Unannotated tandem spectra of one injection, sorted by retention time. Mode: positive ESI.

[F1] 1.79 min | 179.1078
strong (>30%): 119.0493
medium (5-30%): 172.9545 126.9999 91.0555 123.0417 158.0632

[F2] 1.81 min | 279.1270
strong (>30%): 136.0758 116.0714
medium (5-30%): 118.0613 121.0636 137.0811 135.9373 91.0528 263.0719 252.0568 147.0404 173.0438 86.0955 188.9282 97.0279

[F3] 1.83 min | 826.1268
strong (>30%): 622.0288 205.0984 188.0708
medium (5-30%): 477.9799 540.0072 623.0295 371.9635 189.0774 456.9451 393.9719 760.3645 175.0353 413.9800 650.6310

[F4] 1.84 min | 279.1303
strong (>30%): 136.0748 116.0706
medium (5-30%): 137.0804 117.0709 213.9109 216.0808 116.0319 133.0826 277.1286 118.0635 262.1763 147.0548 105.0727 217.0934

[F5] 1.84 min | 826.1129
strong (>30%): 622.0273 205.0987
medium (5-30%): 188.0692 477.9841 539.9986 393.9718 644.0104 397.9776 455.9828 623.0316 658.9500 144.0470 349.9565 507.5505

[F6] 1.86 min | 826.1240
strong (>30%): 622.0291 188.0711
medium (5-30%): 205.0982 623.0351 540.0051 463.2006
weak (<5%): 478.0371 455.9728 335.0508 435.0747 624.0395 695.5846 370.9323 395.9822

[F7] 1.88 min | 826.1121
strong (>30%): 622.0289
medium (5-30%): 205.0967 188.0724 267.9406 146.0618 349.9640 482.1302 592.9597 132.0917 173.0777 270.9789 328.0232 269.9388 337.1329

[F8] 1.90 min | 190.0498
strong (>30%): 190.0511
medium (5-30%): 146.0576 120.0790 167.9738 143.0690 144.0455 80.9325 146.0823 116.0482
weak (<5%): 105.9625 119.0650 147.0533 143.0383 144.9802

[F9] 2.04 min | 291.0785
strong (>30%): 289.0867
medium (5-30%): 231.0725 177.0469 195.0511 144.1299 201.0867 221.0684 170.1219 131.0804 274.0126 155.0578 132.1073 201.9690 281.2726

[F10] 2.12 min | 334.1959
strong (>30%): 203.1004
medium (5-30%): 130.0878 334.1994 175.1087 272.1554 173.0973 174.0641 185.0904 99.0906 261.1361 102.0523 132.0993 237.1048 291.0754

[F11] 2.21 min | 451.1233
strong (>30%): 451.1221
medium (5-30%): 449.1358 331.1673 171.0749 147.1128
weak (<5%): 404.2056 449.2706 187.1087 435.2095 426.8468 84.0807 165.0555 427.3621 387.1518

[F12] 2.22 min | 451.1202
strong (>30%): 451.1240
medium (5-30%): 331.1766 448.2216 200.1114 144.0689 322.1387
weak (<5%): 211.1287 449.1640 239.0842 166.0816 114.0715 410.5010 448.1099 449.1041

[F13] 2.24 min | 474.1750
strong (>30%): 327.1180 474.1735 328.1205
medium (5-30%): 208.0833 299.1278 161.0650 345.1315 167.0450 317.1391 381.1292 472.2690 166.0759 248.1257 180.0900

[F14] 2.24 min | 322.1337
strong (>30%): 320.1414
medium (5-30%): 322.1328 262.1300 291.8534 272.1707 166.0838
weak (<5%): 262.0638 303.1429 161.0942 129.0688 192.1020 242.0889 227.2811

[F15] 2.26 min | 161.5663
strong (>30%): 139.0527 126.0434 148.0547 145.0186
medium (5-30%): 113.0363 143.0008 146.0235 100.0263 103.0504 137.0150 124.0431 135.0474 147.0472 100.9913

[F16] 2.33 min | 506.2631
strong (>30%): 215.1386 136.0742
medium (5-30%): 181.0946 506.2591 292.1240 423.2029 504.2590 230.1158 293.1089 380.0964 119.0429 248.0073 432.1187 166.0684

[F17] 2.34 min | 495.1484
strong (>30%): 495.1476
medium (5-30%): 375.2014 86.0975
weak (<5%): 478.2342 452.2011 261.1276 86.0067 121.0838 414.1468 143.1188 450.9855 492.1872 189.0748 161.0123

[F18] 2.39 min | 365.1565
strong (>30%): 365.1571
medium (5-30%): 363.1630
weak (<5%): 217.1285 363.1179 221.1425 279.0119 86.0991 107.0523 203.1165 257.1487 119.0508 234.0804 136.0706 137.0130

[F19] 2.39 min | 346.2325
strong (>30%): 327.2015 133.0852 89.0592
medium (5-30%): 328.2038 177.1117 344.2283 329.2054
weak (<5%): 134.0886 221.1382 283.1734

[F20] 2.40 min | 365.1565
strong (>30%): 363.1622 365.1569
medium (5-30%): 305.1540

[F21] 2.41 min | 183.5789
strong (>30%): 161.0649 148.0572
medium (5-30%): 163.0255 139.0516 126.0428 119.0009 159.9682 141.9543 145.0215 135.0496 161.0116 146.0239
weak (<5%): 181.0112 140.0545

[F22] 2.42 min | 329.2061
strong (>30%): 327.2011 133.0853 89.0592 177.1116
medium (5-30%): 283.1758 134.0899 221.1367 239.1480 329.2055
weak (<5%): 90.0632 178.1132 195.1226

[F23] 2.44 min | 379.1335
strong (>30%): 377.1405 379.1336
medium (5-30%): 319.1386 320.1439
weak (<5%): 277.0967 221.0724 321.1409 207.0568 251.0779

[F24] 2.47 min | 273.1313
strong (>30%): 273.1290
medium (5-30%): 235.0319 104.0582 199.1096 116.0661 176.1134 254.0349 248.1415 84.0788 166.0894 159.1107 171.1130 176.9838 210.9406

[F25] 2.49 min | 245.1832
strong (>30%): 86.0958 245.1871
medium (5-30%): 132.1029 102.0907 87.1001
weak (<5%): 123.1175 193.1223 198.9924 114.1107 206.1366 147.1067

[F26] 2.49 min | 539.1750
strong (>30%): 539.1693
medium (5-30%): 378.1518 419.2247 377.1434 537.2016 377.1898 523.2410 159.0537 523.2745 412.8693 109.0051 173.0808 243.0844 260.0991

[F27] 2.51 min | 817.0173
strong (>30%): 419.0026 421.0003
medium (5-30%): 422.9951 420.0037 422.0070 221.0158 238.9858 417.9900
weak (<5%): 309.0006 416.9878 223.0062 415.9938

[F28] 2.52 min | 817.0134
strong (>30%): 419.0031 420.9999
medium (5-30%): 423.0016 420.0041 422.0031 417.9957 416.9924 238.9819 221.0193 417.4970
weak (<5%): 422.9718 415.9963 163.0202

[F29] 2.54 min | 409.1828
strong (>30%): 409.1820
medium (5-30%): 407.1937
weak (<5%): 237.0905 251.1032 191.0634 203.0938 377.1770 293.1368 380.4686 145.0095 293.0721 147.0400 129.0958 161.0737

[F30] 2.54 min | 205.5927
strong (>30%): 183.0786 161.0643
medium (5-30%): 163.0293 139.0511 181.0374 189.0455 126.0426 145.0153 148.0524 120.0883
weak (<5%): 184.0887 123.0795 160.0601 182.0675

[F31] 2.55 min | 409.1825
strong (>30%): 407.1895 409.1842
medium (5-30%): 349.1833
weak (<5%): 350.1853

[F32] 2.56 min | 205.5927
strong (>30%): 183.0775 161.0662 163.0271
medium (5-30%): 181.0387 139.0524 189.0404 126.0438 148.0546 156.0792 145.0198 160.9651 184.0710 163.0569
weak (<5%): 162.0663

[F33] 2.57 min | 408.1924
strong (>30%): 408.1921 349.1828
medium (5-30%): 350.1866

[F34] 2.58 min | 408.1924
strong (>30%): 408.1932 349.1838
medium (5-30%): 350.1878

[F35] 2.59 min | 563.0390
strong (>30%): 293.0131
medium (5-30%): 481.2627 294.0177 482.2525 295.0086 311.0233
weak (<5%): 273.0253 293.0989

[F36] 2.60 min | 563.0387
strong (>30%): 293.0134
medium (5-30%): 481.2598 482.2628 294.0202 295.0057 311.0271
weak (<5%): 271.0310 153.0606 295.1198

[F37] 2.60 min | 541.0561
strong (>30%): 271.0309 156.0108
medium (5-30%): 272.0347 273.0266 459.2821
weak (<5%): 270.9774 293.0052

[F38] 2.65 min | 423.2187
strong (>30%): 421.1659 423.2176
medium (5-30%): 363.1595 136.0742 196.1379 86.0926 240.1324 263.1405 264.9884 200.9973 293.1077 234.1054 216.1163 127.0586

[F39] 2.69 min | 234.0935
strong (>30%): 86.0960 234.0944
medium (5-30%): 161.0664 139.0523 205.0880 147.0380 183.0813 138.0349 160.0456 178.9991 181.0600
weak (<5%): 148.0567 163.0305 151.0269

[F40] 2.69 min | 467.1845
strong (>30%): 467.1866
medium (5-30%): 465.1976 365.1471 233.0773 251.0771 201.9245 229.1612
weak (<5%): 391.0986 357.2135 366.1549 423.2122 245.0922 121.0890 167.0474

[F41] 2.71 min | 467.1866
strong (>30%): 465.1927 467.1878
medium (5-30%): 407.1890 349.1836
weak (<5%): 408.2040 207.0525

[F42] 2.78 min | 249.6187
strong (>30%): 227.1038 207.0531 205.0894 183.0786
medium (5-30%): 233.0692 189.0437 181.0379 145.0171 161.0657 228.1073 163.0282 139.0526 225.0651 196.0840

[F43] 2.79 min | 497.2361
strong (>30%): 495.2414
medium (5-30%): 497.2378 437.2348

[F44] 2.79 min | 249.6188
strong (>30%): 227.1032 207.0557 163.0276 161.0653
medium (5-30%): 205.0921 189.0454 233.0701 183.0787 196.0828 145.0179 181.0390 174.0729 126.0443 225.0675

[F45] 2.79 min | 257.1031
strong (>30%): 257.1061 147.0388 161.0651 205.0917 235.0920 183.0750 168.0527 227.0999
medium (5-30%): 181.0646 163.0263 119.0335 154.0493 205.0169 206.0935

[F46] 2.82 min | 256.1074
strong (>30%): 256.1070 161.0658
medium (5-30%): 174.0731 205.0872 136.8353 168.0518 163.0284 251.0829 157.0779 183.0787 227.0973 115.0524 181.0639 225.0647

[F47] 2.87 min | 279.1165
strong (>30%): 120.0798 279.1143 147.0376 204.0748 249.0424
medium (5-30%): 138.0319 86.0953 182.0600 160.0433 205.0180 248.0425 235.0880 179.0017 275.0580

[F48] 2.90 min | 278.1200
strong (>30%): 278.1209
medium (5-30%): 86.0960 147.0372 168.0567 161.0637 159.0479 120.0821 196.0792 205.0167 174.0763 205.0891 155.0708 139.0486 138.0340

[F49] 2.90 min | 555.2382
strong (>30%): 555.2388
medium (5-30%): 553.2450 437.2278 353.1986 120.0802
weak (<5%): 233.0700 423.2072 495.2416 132.0952 232.0589 479.1761 177.1318 229.1570 365.1366

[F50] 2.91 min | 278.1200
strong (>30%): 278.1213
medium (5-30%): 205.0901 207.0543 196.0856 86.0940 181.0406 184.0801 155.0465 147.0373 249.1162 227.0140 227.1036 146.0409 266.1045

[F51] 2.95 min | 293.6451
strong (>30%): 271.1307 251.0802 207.0546 249.1172 277.0973 163.0281
medium (5-30%): 233.0686 196.0864 205.0929 218.0950 89.0594 189.0420 181.0355 183.0749

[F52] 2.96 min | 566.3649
strong (>30%): 564.3589 547.3331 133.0853 89.0593
medium (5-30%): 548.3362 177.1121
weak (<5%): 566.3660 221.1385 549.3404 134.0885

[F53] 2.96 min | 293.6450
strong (>30%): 271.1300 207.0532 277.0963 251.0808 233.0700
medium (5-30%): 249.1178 183.0761 205.0939 163.0283 227.1025 189.0429 181.0394 196.0845 174.0701

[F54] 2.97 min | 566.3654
strong (>30%): 564.3586 547.3321 133.0853 89.0594
medium (5-30%): 548.3353 177.1126 566.3633
weak (<5%): 549.3354 221.1383

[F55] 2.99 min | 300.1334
strong (>30%): 300.1348
medium (5-30%): 86.0961 205.0957 256.1163 190.0686 205.0117 193.1366 212.0798 277.0508 143.1192 116.0727 151.0663 283.2054 155.0430

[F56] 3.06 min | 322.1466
strong (>30%): 322.1471
medium (5-30%): 161.0639 164.0679 249.0485 240.1129 182.0581 203.0035 235.0905 105.0456 146.0790 147.0405 166.1407 184.0948 218.0878

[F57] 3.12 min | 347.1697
strong (>30%): 347.1677
medium (5-30%): 214.1776 233.0724 345.1631
weak (<5%): 182.0584 327.0209 130.0641 168.0560 182.1506 120.0789 159.0423 248.0212 284.1253 249.0397

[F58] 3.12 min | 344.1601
strong (>30%): 344.1608
medium (5-30%): 291.1989 89.0607 326.2281 203.0755 166.0904 188.0937 327.2308 151.0699 233.0680 181.0641 327.1259 225.0871 117.0733

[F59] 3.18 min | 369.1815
strong (>30%): 369.1826
medium (5-30%): 89.0583 177.1078 367.1734 144.0749 120.0800 232.1290 133.0839 243.1549 147.0384 188.1025
weak (<5%): 96.0646 277.3042 182.0703

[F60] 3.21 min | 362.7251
strong (>30%): 133.0853 89.0592 177.1118
medium (5-30%): 124.0799 155.0989 102.0674 146.0937 80.0543 221.1377 134.0886 199.1263
weak (<5%): 87.0441 168.1085 131.0692

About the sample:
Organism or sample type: Homo sapiens
Acquired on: maXis impact HD
This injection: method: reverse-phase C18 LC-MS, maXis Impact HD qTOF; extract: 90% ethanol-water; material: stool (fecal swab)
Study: American Gut Phase 1 - Metabolomics
Keywords: human, stool, fecal, metabolome
